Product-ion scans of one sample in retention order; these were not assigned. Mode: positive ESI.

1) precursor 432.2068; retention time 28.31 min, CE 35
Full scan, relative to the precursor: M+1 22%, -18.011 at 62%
414.4677:999
252.7636:917
283.0014:860
282.1687:676
286.2598:257
225.0868:246
413.7702:181
366.7061:166
167.0952:130
168.0172:129
386.9936:122
395.7079:102
295.0383:90
333.3763:77
344.2326:75
163.0639:65
269.2105:60
415.3628:59

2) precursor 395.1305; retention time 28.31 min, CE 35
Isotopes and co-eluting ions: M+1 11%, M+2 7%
277.2429:999
232.9417:568
266.0642:509
377.4009:470
378.2567:424
360.3646:335
387.2037:251
234.1407:238
350.2053:220
308.1949:210
245.0943:186
373.2777:180
379.3783:172
266.9913:172
227.1725:170
331.3761:169
221.1196:168
322.1296:156

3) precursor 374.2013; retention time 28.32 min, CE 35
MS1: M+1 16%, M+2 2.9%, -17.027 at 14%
195.0758:999
196.0857:755
357.1559:520
358.1101:187
213.1495:115
329.2021:69
366.0027:65
312.3566:55
257.0695:45
199.0243:41

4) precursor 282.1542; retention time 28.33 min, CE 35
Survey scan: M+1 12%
264.0066:999
246.9576:460
102.9809:386
229.0660:297
264.9988:269
199.9642:206
219.2217:125
235.9450:112
273.0942:108
238.2008:71
267.1747:63
211.2021:60
208.1879:60
178.0835:57
250.2627:56
261.9895:55
265.8262:53
201.9987:48

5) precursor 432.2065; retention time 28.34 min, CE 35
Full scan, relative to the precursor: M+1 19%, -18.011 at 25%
282.8853:999
282.2777:804
253.1952:287
285.3421:261
413.7184:177
286.1628:155
334.0462:144
328.1573:140
225.1328:135
281.0184:134
167.1009:118
422.9718:116
270.2606:112
378.2557:77
294.7262:75
400.4723:71
341.3545:57
333.2690:52

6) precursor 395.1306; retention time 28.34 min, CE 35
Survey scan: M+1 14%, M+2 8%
266.0792:999
173.1213:915
277.0823:850
378.0417:759
377.3264:642
278.1936:617
267.1041:452
233.0625:309
322.1284:287
378.8843:160
165.1660:148
289.1708:144
261.2863:120
295.8819:114
234.1961:111
323.3569:110
249.2426:106
197.8437:97

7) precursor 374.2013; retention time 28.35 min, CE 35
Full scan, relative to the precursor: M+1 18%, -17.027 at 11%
195.0025:999
196.1094:779
357.0921:705
357.9395:374
213.1120:200
198.9783:112
329.0887:108

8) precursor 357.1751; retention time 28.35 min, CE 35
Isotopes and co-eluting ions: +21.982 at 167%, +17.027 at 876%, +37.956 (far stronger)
338.9531:999
267.1374:92
271.0825:79
348.8255:78
195.0556:69
238.9558:62
342.1250:62
313.1984:56
276.0780:47
325.2994:45
237.1296:43

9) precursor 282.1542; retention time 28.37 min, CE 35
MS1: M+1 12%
264.0303:999
264.9810:802
228.9435:354
236.0289:322
102.9373:322
246.2761:294
268.2251:259
199.9106:247
273.2385:242
267.0745:218
170.0898:216
174.0923:215
254.3181:129
246.9930:127
261.9747:120
222.9246:104
166.1889:104
208.0889:98

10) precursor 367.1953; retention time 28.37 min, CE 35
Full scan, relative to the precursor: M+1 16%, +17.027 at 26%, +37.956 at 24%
205.1420:999
349.2110:637
331.1024:211
334.9206:173
321.0220:128
265.1512:127
235.0572:122
186.9631:119
190.9685:113
285.0781:96
345.1413:80
215.0096:74
307.0324:73
352.2065:66
313.2090:58
338.1506:55
244.9844:55
323.1091:40

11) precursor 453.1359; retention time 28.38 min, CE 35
407.7281:999
435.1913:933
335.0595:592
443.8969:444
273.0338:330
301.1898:256
291.2949:230
434.2874:230
417.2266:223
311.0483:212
323.1852:210
368.7780:205
409.1333:192
393.0186:171
427.0039:141
335.7669:121
254.9818:117
249.1643:104

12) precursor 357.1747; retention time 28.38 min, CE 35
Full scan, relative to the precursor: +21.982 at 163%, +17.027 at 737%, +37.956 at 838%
339.2328:999
311.2093:327
321.1456:229
239.0294:199
257.1066:195
211.0501:193
281.2375:184
269.0763:158
267.3154:137
213.1953:129
194.1353:116
309.2265:93
297.3601:92
342.1436:80
138.9466:70
271.1314:63
289.2208:61
167.2127:61

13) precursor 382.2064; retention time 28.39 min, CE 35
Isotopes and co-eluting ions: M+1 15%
253.0139:999
235.0432:412
365.1372:132
307.0949:88
221.0660:48
216.9726:43

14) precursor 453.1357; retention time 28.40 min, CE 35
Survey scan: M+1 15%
407.6969:999
435.1894:811
291.2050:327
335.0492:213
305.2765:209
321.1445:195
399.1540:177
409.4859:134
355.1402:117
434.4362:105
273.2679:102
285.3462:102
301.1402:102
178.9650:95
318.7742:93
346.6846:92
255.1735:92
421.0130:87

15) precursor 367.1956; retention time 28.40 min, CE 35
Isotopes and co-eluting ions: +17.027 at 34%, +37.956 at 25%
205.0593:999
349.0830:888
187.1369:338
323.1666:294
232.9496:209
303.1475:154
325.1949:111
321.1656:109
252.9794:101
337.2622:98
259.1032:95
266.8487:91
215.2059:75
295.2758:73
335.2012:71
247.2831:70
263.0202:66
339.1048:54

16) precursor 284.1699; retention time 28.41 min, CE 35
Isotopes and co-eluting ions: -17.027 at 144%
266.1130:999
270.1582:854
249.0466:610
248.3000:499
266.9627:295
94.9196:252
123.0256:238
203.2162:231
242.0219:206
230.9950:201
105.0605:169
275.1181:168
220.1147:155
242.9771:154
246.7560:153
256.9097:127
143.1395:111
256.1550:107

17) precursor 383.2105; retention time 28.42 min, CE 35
253.0367:999
234.9268:363
365.0675:148
307.0633:74
221.1544:48
217.0394:43

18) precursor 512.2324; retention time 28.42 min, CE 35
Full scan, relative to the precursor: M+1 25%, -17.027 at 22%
336.1343:999
494.1712:816
335.1557:425
350.1577:291
181.2322:253
426.1230:239
392.2695:208
468.2341:204
364.9829:146
215.0672:140
200.9805:135
457.8579:130
320.6811:121
394.0815:118
475.9761:117
371.4348:105
363.1492:104
362.1392:95

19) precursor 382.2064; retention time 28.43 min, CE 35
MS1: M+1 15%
166.9839:999
252.1025:690
253.0818:452
364.1262:347
293.0171:283
234.0720:244
346.6828:219
292.3181:176
137.0028:174
364.9885:153
235.0749:152
148.9932:130
220.2633:91
238.8054:75
217.9519:62
219.1621:61
233.0868:55
301.1255:49

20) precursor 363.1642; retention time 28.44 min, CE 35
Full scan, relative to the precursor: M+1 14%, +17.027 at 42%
345.1190:999
201.1368:332

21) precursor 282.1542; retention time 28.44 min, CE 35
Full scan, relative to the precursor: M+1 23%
270.1150:999
266.1472:740
249.0526:422
239.0765:296
105.0506:284
265.2304:230
109.0269:229
134.9821:217
167.1326:209
230.8586:198
267.0992:196
95.1304:180
130.0744:117
238.0514:115
191.1862:110
195.1514:105
149.1590:102
241.1096:100

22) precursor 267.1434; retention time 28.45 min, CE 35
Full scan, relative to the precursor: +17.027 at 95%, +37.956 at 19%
249.0043:999
220.9776:182
136.9007:133
152.9312:97
239.0576:88
258.1672:86
193.0583:85
237.1138:78
231.1575:71
207.1743:63
150.9344:57
139.1562:51
250.9534:41
205.0445:41

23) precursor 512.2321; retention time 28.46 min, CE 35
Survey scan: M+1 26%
494.0031:999
336.1859:890
335.2305:668
494.8553:568
362.0738:532
372.0169:509
379.1825:374
394.1729:324
466.1897:320
320.0298:259
288.2878:231
334.2042:231
362.8533:229
485.0962:210
314.1922:210
378.3763:203
453.3021:183
434.4290:181

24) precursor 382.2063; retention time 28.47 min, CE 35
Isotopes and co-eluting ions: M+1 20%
166.9247:999
364.1624:442
292.8448:435
346.6923:358
252.9238:310
252.1009:271
234.0904:191
235.0885:143
220.0625:136
136.9293:125
280.1786:107
148.9552:101
305.9760:100
310.6931:99
301.1176:82
364.9782:76
233.1211:74
296.0123:72

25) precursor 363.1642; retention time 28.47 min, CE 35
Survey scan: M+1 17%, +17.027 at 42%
345.1271:999
201.1118:289

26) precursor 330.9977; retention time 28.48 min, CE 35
312.3364:999
289.8600:799
313.2711:723
273.1803:366
252.9735:173
168.9537:173
217.0660:173
285.0738:160
241.0167:156
295.0443:133
151.0960:132
198.2253:98
300.9675:82
254.9319:79
235.1997:77
153.1799:59
106.0479:57
322.3087:55

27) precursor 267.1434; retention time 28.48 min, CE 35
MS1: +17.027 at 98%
249.1048:999
136.9211:253
221.1776:214
177.0257:197
258.0247:169
230.9742:160
153.0482:152
169.0585:141
207.2428:104
239.1450:90
209.0429:78
225.1474:75
193.1031:72
251.1232:69
189.0513:66
223.0723:58
243.0498:53
175.0417:51

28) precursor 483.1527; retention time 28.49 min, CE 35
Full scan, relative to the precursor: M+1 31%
191.0525:999
144.9907:182
172.9316:109
467.2945:100
323.1455:85

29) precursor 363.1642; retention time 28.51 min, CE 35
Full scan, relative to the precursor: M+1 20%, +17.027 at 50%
346.1073:999
202.0293:194
201.0820:118
290.0934:44

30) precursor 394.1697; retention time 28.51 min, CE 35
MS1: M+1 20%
231.1599:999
232.1000:547
336.3249:208
323.0227:158
178.8886:120
385.3947:114
376.2087:70
335.2071:66
189.1994:60
247.0088:58
233.1827:57
347.8642:53
162.9213:46
215.0823:46
329.2401:40

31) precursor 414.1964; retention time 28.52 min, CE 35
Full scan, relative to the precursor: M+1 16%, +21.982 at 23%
405.2176:999
379.1735:183
377.9057:161
256.1947:143
347.1367:107
215.1559:106
251.2135:105
361.0363:102
159.0897:86
263.9303:82
369.3365:80
167.9400:74
214.0450:61
240.2576:48
247.2813:48
356.1237:46
310.2125:42
338.3636:41

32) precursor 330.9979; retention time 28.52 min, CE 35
312.3450:999
289.8523:766
313.3169:716
273.2087:324
168.9655:258
252.8174:189
295.2553:183
217.2114:178
321.9554:163
151.0241:124
197.9554:119
301.1551:107
285.1977:106
165.0615:90
324.9836:89
182.8827:84
267.1748:68
106.1180:63

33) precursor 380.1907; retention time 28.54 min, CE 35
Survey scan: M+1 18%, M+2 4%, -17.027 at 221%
218.0549:999
217.1063:899
219.0829:93
198.2070:55
315.0047:40

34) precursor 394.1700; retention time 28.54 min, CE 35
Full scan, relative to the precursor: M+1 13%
231.0827:999
232.0491:726
336.1697:486
335.2310:264
375.9955:173
275.7703:134
348.1688:116
277.2595:109
322.9128:95
293.7603:70
292.0589:70
147.0506:64
333.3120:62
308.1556:60
327.7899:56
337.0389:56
197.0793:51
332.6581:45

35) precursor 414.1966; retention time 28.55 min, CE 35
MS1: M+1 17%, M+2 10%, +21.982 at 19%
405.1428:999
396.3727:404
246.9873:195
408.2965:135
369.0767:128
375.9835:106
343.0807:91
294.6917:84
252.1904:80
378.1343:77
238.8936:74
165.1342:72
379.2559:70
216.2381:65
370.1591:63
199.0923:62
234.2422:58
142.9844:58

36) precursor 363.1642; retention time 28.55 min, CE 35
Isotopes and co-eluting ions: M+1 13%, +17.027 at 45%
346.2261:999
202.0860:101
317.9179:44

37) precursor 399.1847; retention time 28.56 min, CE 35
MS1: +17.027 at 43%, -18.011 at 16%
268.9766:999
251.2317:805
237.0559:499
381.0746:221
389.8163:159
353.1423:120
267.2073:111
363.2068:76
354.1623:62
265.0199:61
279.0630:58
219.0554:55
374.7303:53
249.0616:49
292.1512:47
208.8875:47
261.0923:46
299.0258:44

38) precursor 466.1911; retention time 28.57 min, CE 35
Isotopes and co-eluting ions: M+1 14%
448.0376:999
370.2292:439
421.6791:420
430.3696:267
268.8200:249
400.2149:210
305.2542:208
336.2417:178
457.8228:178
420.1574:178
286.9134:163
346.8048:152
346.1098:146
344.0696:145
436.3037:140
412.9043:137
422.5013:126
409.0523:122

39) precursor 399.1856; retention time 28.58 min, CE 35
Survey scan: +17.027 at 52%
269.0839:999
237.1382:765
251.1630:658
381.0408:369
267.1327:164
390.0513:145
233.0558:83
219.0568:79
323.1684:79
334.2566:76
368.7906:59
351.1959:58
183.9643:50
267.9771:49
393.1048:40

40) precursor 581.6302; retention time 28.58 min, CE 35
167.0550:999
449.1370:805
299.0940:694
282.1193:604
419.2700:509
563.2500:363
371.1483:336
282.8730:315
253.0927:304
534.9892:279
536.9468:208
449.8362:196
405.1046:176
519.4385:176
399.1561:161
463.2543:149
211.1394:143
365.2482:124

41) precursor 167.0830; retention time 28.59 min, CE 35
120.9788:999
148.8878:66

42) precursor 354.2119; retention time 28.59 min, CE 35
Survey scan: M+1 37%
326.3667:999
336.1902:655
257.9740:559
305.9899:212
309.0825:194
157.0989:155
263.1752:147
318.6631:140
345.0299:135
175.1291:127
340.3097:127
244.9978:112
312.0789:108
310.1019:105
322.0217:102
313.3636:100
298.8446:85
224.0627:83

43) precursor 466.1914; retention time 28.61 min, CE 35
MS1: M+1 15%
448.2935:999
380.0698:354
400.0947:298
419.9770:274
348.0144:264
333.9812:258
412.2559:250
311.9523:225
250.9463:200
369.9749:170
336.2067:166
302.7397:140
328.0147:137
421.1696:128
437.4452:126
260.9873:123
303.8743:122
272.2269:113

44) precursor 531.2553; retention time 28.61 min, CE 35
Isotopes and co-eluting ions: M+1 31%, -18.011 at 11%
167.0785:999
513.0233:126
292.8695:44
413.1309:40

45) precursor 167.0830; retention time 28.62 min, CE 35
120.9777:999
148.9461:66

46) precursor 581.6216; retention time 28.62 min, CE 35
167.0122:999
449.1605:547
283.0626:454
563.0574:439
419.1529:294
463.1399:267
401.0446:225
282.2869:216
413.0158:173
545.2054:168
447.2676:139
458.1131:130
445.4715:121
298.7863:116
403.0820:107
543.2755:106
420.1042:100
239.2647:98

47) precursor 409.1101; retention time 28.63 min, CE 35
247.1504:999
291.0658:988
391.2501:662
290.0181:340
287.1889:208
400.3071:196
319.2173:174
229.2804:170
363.2848:170
200.8322:169
211.0117:140
311.1179:108
365.3373:105
261.1516:101
277.0678:95
354.9321:92
227.0749:89
386.7038:87

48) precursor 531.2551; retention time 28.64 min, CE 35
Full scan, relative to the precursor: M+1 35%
167.0501:999
513.1238:90
357.0935:47

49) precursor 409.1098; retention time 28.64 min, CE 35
247.1173:999
291.0011:736
390.9821:514
289.8776:270
229.1376:168
261.0431:143
333.0399:136
362.9845:127
201.1346:118
305.0373:95
379.0248:95
348.8221:82
367.0359:73
279.0597:70
245.0702:67
246.0514:57
312.1898:57
365.2373:52

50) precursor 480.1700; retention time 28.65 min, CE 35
300.7612:999
265.0871:979
168.9884:932
247.1033:766
235.0888:572
282.8705:564
312.0275:496
294.9663:423
330.3119:331
193.0265:328
348.0323:266
338.9783:258
258.8392:221
400.0406:213
319.0744:205
334.2049:173
436.3803:156
331.0414:141

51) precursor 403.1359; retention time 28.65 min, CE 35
195.0764:999

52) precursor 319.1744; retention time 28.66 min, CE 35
261.1484:999
141.0982:899
302.9178:464
302.0682:288
158.0669:220
108.9486:185
267.0345:179
179.9990:118
231.1720:79
202.0290:77
311.1151:73
274.2084:61
284.1165:58
199.9517:48

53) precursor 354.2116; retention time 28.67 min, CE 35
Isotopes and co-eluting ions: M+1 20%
257.9908:999
336.3011:600
319.1871:209
337.2957:154
313.2825:141
190.0507:135
169.9320:117
174.8048:114
324.0013:111
267.9163:107
188.1724:104
157.0083:103
199.7823:102
211.2202:94
310.1168:87
173.8743:80
103.0334:69
278.0911:53

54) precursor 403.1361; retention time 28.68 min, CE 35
195.0700:999

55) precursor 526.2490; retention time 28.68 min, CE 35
350.3356:999
349.1997:706
407.8391:308
508.0250:268
236.2044:68
411.4471:62
406.0614:60
335.1832:51
318.3656:43

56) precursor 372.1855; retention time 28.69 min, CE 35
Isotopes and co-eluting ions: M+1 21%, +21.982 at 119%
210.1281:999
354.2423:915
202.9820:380
363.2416:297
173.9336:289
286.0046:276
240.9958:251
192.1099:240
295.0953:214
313.3437:192
146.0629:139
310.0010:139
165.1194:138
342.1540:126
132.9454:113
341.3517:94
358.2140:87
174.7862:86

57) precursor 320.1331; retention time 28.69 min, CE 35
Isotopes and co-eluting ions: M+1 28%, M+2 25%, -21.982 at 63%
141.0315:999
260.9214:960
302.9752:410
302.2666:251
267.0952:197
158.1157:181
109.0655:120
179.9664:117
202.1509:61
311.3753:61
284.2007:54
310.6928:51
207.0634:49
231.1881:47
160.1430:45

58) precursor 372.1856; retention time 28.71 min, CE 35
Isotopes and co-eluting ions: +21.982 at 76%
210.1496:999
295.0778:556
363.0044:551
327.3319:505
192.1215:296
258.7396:253
193.2137:236
124.0371:221
305.7641:220
296.2307:215
174.9431:202
325.6954:201
164.9892:182
281.1498:182
292.0193:163
294.0292:157
207.1308:156
228.0926:139

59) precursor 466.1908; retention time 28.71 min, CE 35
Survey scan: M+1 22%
449.2091:999
349.1522:628
305.0909:621
337.0943:325
414.6786:227
431.1740:213
381.2891:178
287.0765:157
406.9776:155
347.0858:154
365.0460:154
163.1301:147
420.9014:139
405.3881:137
319.1272:134
377.2646:133
361.0847:130
391.1585:125

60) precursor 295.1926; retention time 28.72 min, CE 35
277.1337:999
219.0885:360
205.0529:177
237.1121:91
147.0410:45

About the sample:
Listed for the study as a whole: Petroselinum crispum, blank sample
Mass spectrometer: LTQ-FT (Thermo Fisher Scientific)
This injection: tissue: shoot; treatment: greenhouse grown, 15N labeled; organism: Petroselinum crispum
Data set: LC-MS analysis of parsley
